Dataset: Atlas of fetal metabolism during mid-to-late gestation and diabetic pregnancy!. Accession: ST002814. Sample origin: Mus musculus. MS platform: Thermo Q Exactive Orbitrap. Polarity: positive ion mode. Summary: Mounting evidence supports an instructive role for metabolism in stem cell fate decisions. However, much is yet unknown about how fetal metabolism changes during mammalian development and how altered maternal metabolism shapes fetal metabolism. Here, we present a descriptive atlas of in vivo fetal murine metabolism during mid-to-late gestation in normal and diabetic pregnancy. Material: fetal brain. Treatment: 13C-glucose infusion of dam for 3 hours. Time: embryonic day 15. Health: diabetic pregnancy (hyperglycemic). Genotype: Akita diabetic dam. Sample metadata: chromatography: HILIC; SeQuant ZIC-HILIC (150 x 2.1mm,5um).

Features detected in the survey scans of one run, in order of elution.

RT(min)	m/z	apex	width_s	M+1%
1.55	281.2146	2.0e5	23	-
1.60	557.5016	2.4e5	26	-
1.60	141.1361	2.3e5	23	-
1.60	273.2886	2.3e5	41	-
1.60	224.1996	2.2e5	23	-
1.60	380.3348	2.1e5	20	-
1.60	424.3608	2.1e5	17	-
1.60	70.8195	2.0e5	29	-
1.60	118.0647	2.0e5	29	-
1.65	561.3873	2.3e5	20	-
1.65	272.1840	2.1e5	17	-
1.65	111.0801	1.5e5	29	-
1.70	357.2359	2.4e5	17	-
1.70	345.2726	2.3e5	26	-
1.70	577.5280	2.2e5	14	-
1.70	381.2824	2.2e5	17	-
1.70	165.1628	2.0e5	17	-
1.70	97.1000	1.9e5	29	-
1.70	240.2306	1.7e5	32	-
1.70	254.2466	1.7e5	26	-
1.75	341.2412	2.2e5	14	-
1.75	196.1685	2.1e5	29	-
1.75	172.1686	2.1e5	11	-
1.75	376.3399	1.9e5	52	-
1.75	336.2485	1.9e5	14	-
1.75	375.2468	1.4e5	23	-
1.84	224.1631	2.3e5	14	-
1.84	432.2776	2.1e5	23	-
1.84	301.2829	2.1e5	12	-
1.84	199.1431	2.0e5	14	-
1.84	372.3086	1.6e5	15	-
1.84	767.5383	1.1e5	20	-
1.84	280.3251	1.1e5	20	-
1.84	158.1530	9.8e4	27	-
1.94	230.1386	1.9e5	147	-
1.94	176.1271	1.8e5	15	-
1.94	247.2315	1.4e5	9	-
1.99	191.9459	2.4e5	9	-
1.99	139.1110	2.3e5	23	-
1.99	121.1007	1.6e5	20	-
1.99	219.1116	1.4e5	15	-
1.99	218.1375	1.3e5	21	-
2.04	194.1165	1.5e5	230	-
2.09	124.0864	2.3e5	35	-
2.09	172.1152	2.0e5	75	-
2.09	302.2436	1.9e5	30	-
2.09	260.1843	1.6e5	37	-
2.09	401.3353	9.0e4	37	-
2.09	355.3661	8.9e4	19	-
2.09	144.1011	8.2e4	34	-
2.09	585.5298	6.9e4	15	-
2.09	206.1377	6.3e4	22	-
2.14	146.1168	1.9e5	28	-
2.14	282.2081	1.4e5	9	-
2.14	381.2952	1.1e5	47	-
2.14	304.2098	8.9e4	50	-
2.14	162.1116	8.8e4	25	-
2.14	656.3340	7.3e4	19	-
2.14	173.1163	4.9e4	38	-
2.19	151.0957	2.1e5	22	-
2.19	168.1221	1.4e5	28	-
2.19	125.0704	9.1e4	34	-
2.19	509.2759	6.6e4	28	-
2.24	173.1277	1.8e5	25	-
2.24	359.3133	7.3e4	35	-
2.24	197.0926	6.2e4	31	-
2.24	831.5672	4.0e4	22	-
2.29	282.1088	1.5e5	28	-
2.29	100.0756	1.1e5	34	-
2.29	136.0609	1.0e5	41	-
2.29	579.3656	9.9e4	28	41
2.29	469.3971	4.9e4	16	-
2.35	144.0648	2.2e5	57	-
2.35	283.3354	1.1e5	22	-
2.35	187.1254	1.0e5	315	-
2.35	174.0211	6.3e4	35	-
2.35	134.0805	4.2e4	29	-
2.40	86.0602	9.3e4	53	-
2.40	132.1013	5.9e4	38	-
2.40	189.1125	3.5e4	143	-
2.45	282.4056	1.2e5	19	-
2.45	420.3163	6.5e4	297	-
2.45	277.1170	3.3e4	32	-
2.51	160.0960	1.1e5	127	-
2.51	130.0857	5.8e4	54	-
2.51	127.0497	5.6e4	35	-
2.51	332.3292	5.2e4	32	-
2.51	212.1040	4.4e4	35	-
2.51	207.1230	3.6e4	108	-
2.51	224.1844	3.2e4	134	-
2.51	200.1271	3.2e4	41	-
2.51	275.1042	2.7e4	25	-
2.56	404.3248	1.4e5	19	-
2.56	150.0576	6.0e4	32	-
2.56	330.1681	5.2e4	114	-
2.56	247.1718	4.8e4	41	-
2.56	124.0519	4.7e4	25	-
2.61	123.0400	7.4e4	22	-
2.61	159.1120	6.4e4	127	-
2.61	123.0184	4.9e4	25	-
